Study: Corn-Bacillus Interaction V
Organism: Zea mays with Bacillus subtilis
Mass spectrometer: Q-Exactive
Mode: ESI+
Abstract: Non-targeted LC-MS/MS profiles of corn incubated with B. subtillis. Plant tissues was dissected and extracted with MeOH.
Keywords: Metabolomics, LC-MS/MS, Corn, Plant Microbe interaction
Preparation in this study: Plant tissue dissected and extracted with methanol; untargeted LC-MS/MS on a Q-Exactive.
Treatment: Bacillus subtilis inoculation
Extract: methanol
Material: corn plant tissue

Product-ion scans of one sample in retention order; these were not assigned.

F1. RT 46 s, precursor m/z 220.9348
strong (>30%): 90.9767 119.0492 163.0389 178.1226
medium (5-30%): 91.0542 118.0424 135.0439 163.0751
weak (<5%): 84.9604 107.0502 161.0974 193.1609

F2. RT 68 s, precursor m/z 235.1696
strong (>30%): 177.0546 213.9226 235.1731
medium (5-30%): 84.9606 90.9777 101.0609 131.0509 149.0617 172.9545 179.1094 196.0637 201.9248 203.9409 230.9597

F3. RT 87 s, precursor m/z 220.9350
strong (>30%): 90.9767 119.0493 163.0391 178.1228
medium (5-30%): 91.0543 118.0427 135.0440 163.0754
weak (<5%): 107.0497 145.0668 161.0972 199.9997

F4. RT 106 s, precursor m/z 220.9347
strong (>30%): 90.9767 119.0492 163.0390 178.1227
medium (5-30%): 91.0542 135.0441 145.0664 163.0777
weak (<5%): 107.0500 111.9690 118.0417 119.0862 161.0982 199.9980

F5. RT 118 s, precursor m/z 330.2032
strong (>30%): 124.0871 165.1137 207.1241
medium (5-30%): 83.0610 90.9774 148.0889 166.0993 208.1293 220.9381 223.0658 225.0451 237.9124 266.9140 308.9041

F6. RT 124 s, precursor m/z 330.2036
strong (>30%): 124.0869 165.1137 207.1242
medium (5-30%): 83.0612 84.9604 90.9772 98.9848 148.0882 166.0987 220.9377 223.0672 225.0458 237.9113 308.9035

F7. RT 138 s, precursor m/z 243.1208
strong (>30%): 197.0124 215.0224 243.1200
medium (5-30%): 84.9607 105.0344 179.0041 220.9076 220.9955
weak (<5%): 162.0088 179.0700 198.0181 207.0588

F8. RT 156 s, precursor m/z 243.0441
strong (>30%): 197.0121 215.0231
medium (5-30%): 95.0859 105.0342 179.0026 198.0178 220.9088 220.9958
weak (<5%): 81.0703 93.0708 109.1023 177.9817 181.8245 208.0829

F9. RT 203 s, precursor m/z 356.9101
strong (>30%): 90.9766 220.9350
medium (5-30%): 124.0885 288.9258
weak (<5%): 132.8651

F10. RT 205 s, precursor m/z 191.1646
strong (>30%): 105.9631 107.9612 116.9663 128.0193 133.0647 139.9822 165.0636 167.9796
medium (5-30%): 105.0709 140.0311 146.0300 164.0717 167.9642 168.9805

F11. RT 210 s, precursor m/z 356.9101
strong (>30%): 90.9768 220.9385 288.9228
medium (5-30%): 80.9483
weak (<5%): 91.0581

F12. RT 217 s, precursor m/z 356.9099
strong (>30%): 90.9768 220.9349 288.9211
medium (5-30%): 200.0419 312.2623
weak (<5%): 111.1334 267.1227 318.3518 354.1715

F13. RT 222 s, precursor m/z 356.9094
strong (>30%): 90.9768 220.9353 288.9222
weak (<5%): 80.9485 102.1120 211.2183 254.8492

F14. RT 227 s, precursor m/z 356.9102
strong (>30%): 90.9768 220.9349
medium (5-30%): 288.9231
weak (<5%): 80.9486 124.0879 214.9226 217.9927

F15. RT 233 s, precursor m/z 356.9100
strong (>30%): 90.9768 220.9348 288.9216
weak (<5%): 80.9484 118.0503 205.1271 248.8718 260.0477 262.3067 264.2801 305.8701

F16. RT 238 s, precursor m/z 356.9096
strong (>30%): 90.9768 220.9348 288.9221
weak (<5%): 75.0868 80.9487 153.0255 353.3320

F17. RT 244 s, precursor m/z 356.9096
strong (>30%): 90.9767 220.9350
medium (5-30%): 288.9223
weak (<5%): 101.9883 110.9034 124.0880 200.0624

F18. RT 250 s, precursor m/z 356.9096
strong (>30%): 90.9768 220.9348 288.9225
weak (<5%): 80.9486 82.9458 135.1768 299.1256

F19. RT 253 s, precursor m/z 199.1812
strong (>30%): 128.9509 146.9614 158.9615 199.1804
medium (5-30%): 88.9685 100.0757 107.9506 125.0039 125.9610 131.9743 135.9455 153.9557 158.1562 176.9745

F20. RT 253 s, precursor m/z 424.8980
strong (>30%): 90.9767 220.9345 288.9220
medium (5-30%): 101.0602 228.9989 232.9320 250.9404

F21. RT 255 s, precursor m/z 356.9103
strong (>30%): 90.9767 220.9347 288.9212
weak (<5%): 80.9485 97.9573 132.0431 171.9667 202.1099 337.1069

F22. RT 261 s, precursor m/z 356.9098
strong (>30%): 90.9768 220.9348 288.9219
weak (<5%): 80.9490 82.9454 98.0788 159.1225 172.8059 300.8643

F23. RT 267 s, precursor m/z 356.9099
strong (>30%): 90.9767 220.9348
medium (5-30%): 288.9216
weak (<5%): 80.9389 80.9485 113.9434 124.0876 203.1089

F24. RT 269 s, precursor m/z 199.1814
strong (>30%): 128.9508 135.9456 146.9614 158.9635 199.1809
medium (5-30%): 88.9693 100.0759 125.0040 131.9746 149.9867 153.9561 155.9768 159.9712 176.9745

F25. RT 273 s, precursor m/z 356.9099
strong (>30%): 90.9767 220.9351
medium (5-30%): 288.9210
weak (<5%): 80.9485 161.0985

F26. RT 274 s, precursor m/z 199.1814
strong (>30%): 100.0757 128.9508 135.9455 146.9614 158.9614 199.1808
medium (5-30%): 88.9686 125.0039 125.9609 131.9745 149.9872 153.9564 176.9747 177.9823

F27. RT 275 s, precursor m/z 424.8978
strong (>30%): 90.9768 220.9346 288.9212
medium (5-30%): 97.9154 232.9318 250.9413 399.2298
weak (<5%): 138.0025

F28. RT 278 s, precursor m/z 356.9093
strong (>30%): 90.9767 220.9346
medium (5-30%): 288.9218
weak (<5%): 80.9483 108.8540 124.0877 127.8292 275.9276 290.1645

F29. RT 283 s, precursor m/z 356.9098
strong (>30%): 90.9767 220.9349
medium (5-30%): 288.9212
weak (<5%): 80.9488 95.0689 102.9709

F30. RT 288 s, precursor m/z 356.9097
strong (>30%): 90.9768 220.9347 288.9219
medium (5-30%): 80.9485
weak (<5%): 105.0443 120.1000 124.0885 183.0821

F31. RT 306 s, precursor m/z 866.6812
strong (>30%): 866.6689
medium (5-30%): 184.0760 208.0006
weak (<5%): 81.0708 365.8474 403.8925 471.5354 474.2960

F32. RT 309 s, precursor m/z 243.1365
strong (>30%): 107.9669 162.9094 184.8893 243.1400
medium (5-30%): 90.9772 158.0985 223.1669 226.1813
weak (<5%): 109.9184

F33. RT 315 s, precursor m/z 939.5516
strong (>30%): 556.1947 557.1982 629.2269
medium (5-30%): 497.1789 558.2057 630.2284 631.2416
weak (<5%): 413.0506 498.1904 499.1902 569.2134 575.9946 597.2118 661.2576

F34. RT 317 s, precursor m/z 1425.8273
strong (>30%): 162.0762 261.0367 666.6399 667.6423
medium (5-30%): 98.9848 264.2723 282.2806 300.2938 598.1517
weak (<5%): 81.0343 194.8811 265.2542 301.2957 648.6384

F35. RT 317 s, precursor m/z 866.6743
strong (>30%): 866.6696
medium (5-30%): 184.0738
weak (<5%): 83.0865 112.0659 120.9671 128.9444 208.0005 320.9828 347.2645 501.3319 651.6998 752.9251

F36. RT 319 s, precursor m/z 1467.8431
strong (>30%): 666.6408 667.6437
medium (5-30%): 126.0562 138.0568 204.0870 264.2737 282.2799 300.2889
weak (<5%): 95.0865 168.0678 186.0784 648.6436 668.6586 716.0068

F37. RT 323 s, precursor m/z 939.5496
strong (>30%): 556.1964 557.1976 629.2241 630.2274
medium (5-30%): 497.1826 498.1864 558.1964 631.2247 661.2659 662.2708
weak (<5%): 524.1794 569.2135

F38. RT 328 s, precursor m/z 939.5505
strong (>30%): 556.1960 557.1981 629.2247 630.2281
medium (5-30%): 497.1835 498.1953 558.1954 631.2232 661.2501 662.2649
weak (<5%): 569.2148 570.2177

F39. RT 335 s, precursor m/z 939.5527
strong (>30%): 556.1957 557.1985 629.2240 630.2271
medium (5-30%): 497.1805 498.1856 558.1992 569.2189 631.2269 661.2504 662.2676
weak (<5%): 524.1755 570.2148 587.2215

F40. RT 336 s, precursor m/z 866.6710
strong (>30%): 866.6692
weak (<5%): 184.0734 207.9981 500.3203 501.3288

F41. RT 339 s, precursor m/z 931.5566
strong (>30%): 516.2133 603.2231 604.2280 621.2337 622.2394 635.2501 636.2529 653.2590
medium (5-30%): 517.2184 561.2227 571.2072 575.2281 593.2379 654.2618

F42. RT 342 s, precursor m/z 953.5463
strong (>30%): 581.2181 675.2433 676.2473 953.5436
medium (5-30%): 486.1310 487.1429 582.2350 584.2103 625.2082 643.2145 644.2288 645.2281 657.2462 677.2620

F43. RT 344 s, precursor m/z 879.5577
strong (>30%): 468.2157 541.2447 542.2455
medium (5-30%): 467.2133 469.2237 497.2562 539.2371 540.2471 599.2518 600.2617 601.2769 819.5446 820.5567 851.5912

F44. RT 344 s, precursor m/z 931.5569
strong (>30%): 516.2147 517.2187 593.2391 603.2238 604.2272 621.2338 622.2386 635.2498 636.2536 651.2445 652.2491 653.2581
medium (5-30%): 561.2108 575.2300

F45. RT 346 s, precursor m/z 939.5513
strong (>30%): 556.1960 557.1971 629.2248 630.2256
medium (5-30%): 497.1891 535.2427 558.2065 631.2372 661.2566 662.2609 813.5420
weak (<5%): 247.7778 356.0739 540.0779

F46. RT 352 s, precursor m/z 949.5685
strong (>30%): 670.2626 671.2709 672.2756
medium (5-30%): 565.2538 566.2597 627.2591 628.2642 629.2565 630.2771 639.2462 653.2714 673.2783 844.5660 949.5816

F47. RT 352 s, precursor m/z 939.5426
strong (>30%): 535.2312 536.2463 556.1957 557.2009 629.2275 630.2278
medium (5-30%): 463.2567 491.2523 517.2340 529.2286 661.2496 813.5425 814.5412 835.5245

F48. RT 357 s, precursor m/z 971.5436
strong (>30%): 495.2399 496.2441 693.2543
medium (5-30%): 102.0684 117.0923 124.0818 473.2374 474.2391 517.2294 541.2331 573.2621 574.2562 585.2214 694.2711

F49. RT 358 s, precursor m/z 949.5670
strong (>30%): 670.2635 671.2708 672.2742
medium (5-30%): 423.2190 463.2133 555.2211 611.2510 621.2339 627.2462 628.2501 629.2615 630.2654 639.2448 949.5682

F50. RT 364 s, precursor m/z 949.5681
strong (>30%): 629.2606 670.2642 671.2701 672.2743
medium (5-30%): 423.2241 555.2360 595.2472 597.2430 611.2567 627.2605 628.2665 630.2753 639.2576 669.2662

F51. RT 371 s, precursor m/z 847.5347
strong (>30%): 453.2305 481.2338 482.2253 525.2118 527.2283 541.2449 567.2241 568.2302 569.2396 570.2421
medium (5-30%): 424.2257 499.2334 526.2163 528.2310

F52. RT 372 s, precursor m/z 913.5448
strong (>30%): 473.2314 495.2394 517.2209 518.2268 591.2583 635.2480 913.5466
medium (5-30%): 445.1998 459.2148 474.2354 496.2440 519.2325 592.2617 636.2502

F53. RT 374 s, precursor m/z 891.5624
strong (>30%): 423.2180 424.2218 569.2363 570.2433 571.2539 612.2573 613.2640
medium (5-30%): 495.2400 496.2472 509.2130 527.2646 572.2583 614.2681 891.5615

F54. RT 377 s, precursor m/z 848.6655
strong (>30%): 848.6584
weak (<5%): 81.0713 87.0449 117.0924 124.0816 133.0870 150.1028 184.0756 242.9499 482.3143 528.2400 569.2469 570.2496 814.8372

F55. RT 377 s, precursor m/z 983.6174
strong (>30%): 607.2553 608.2615
medium (5-30%): 91.0583 167.0580 299.0621 359.0352 475.2231 476.2273 535.2347 547.2329 548.2396 609.2673 886.5771 887.5742

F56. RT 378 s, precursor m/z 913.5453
strong (>30%): 473.2314 495.2393 517.2209 518.2269 591.2584 635.2480 913.5454
medium (5-30%): 445.2006 459.2154 474.2358 496.2430 519.2321 592.2609 636.2507

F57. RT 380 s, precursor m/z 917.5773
strong (>30%): 503.2438 504.2469 565.2451 579.2609 580.2663 639.2836 858.5614
medium (5-30%): 465.2276 552.2761 566.2490 607.2535 857.5541 859.5616 917.5853

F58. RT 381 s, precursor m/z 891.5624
strong (>30%): 423.2181 424.2221 569.2572 570.2432 571.2542 612.2579 613.2645 891.5596
medium (5-30%): 495.2404 496.2480 509.2288 527.2668 572.2577 614.2677

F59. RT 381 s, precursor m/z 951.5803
strong (>30%): 538.2211 539.2242 597.2351 598.2407 951.5817
medium (5-30%): 540.2382 581.2495 582.2531 613.2785 672.2858 675.2523 875.5521 876.5490 920.5747

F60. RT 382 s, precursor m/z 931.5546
strong (>30%): 565.2448 566.2513 653.2596
medium (5-30%): 493.2357 507.2466 517.2280 537.2532 567.2647 593.2490 621.2427 622.2462 623.2597 625.2781 654.2745
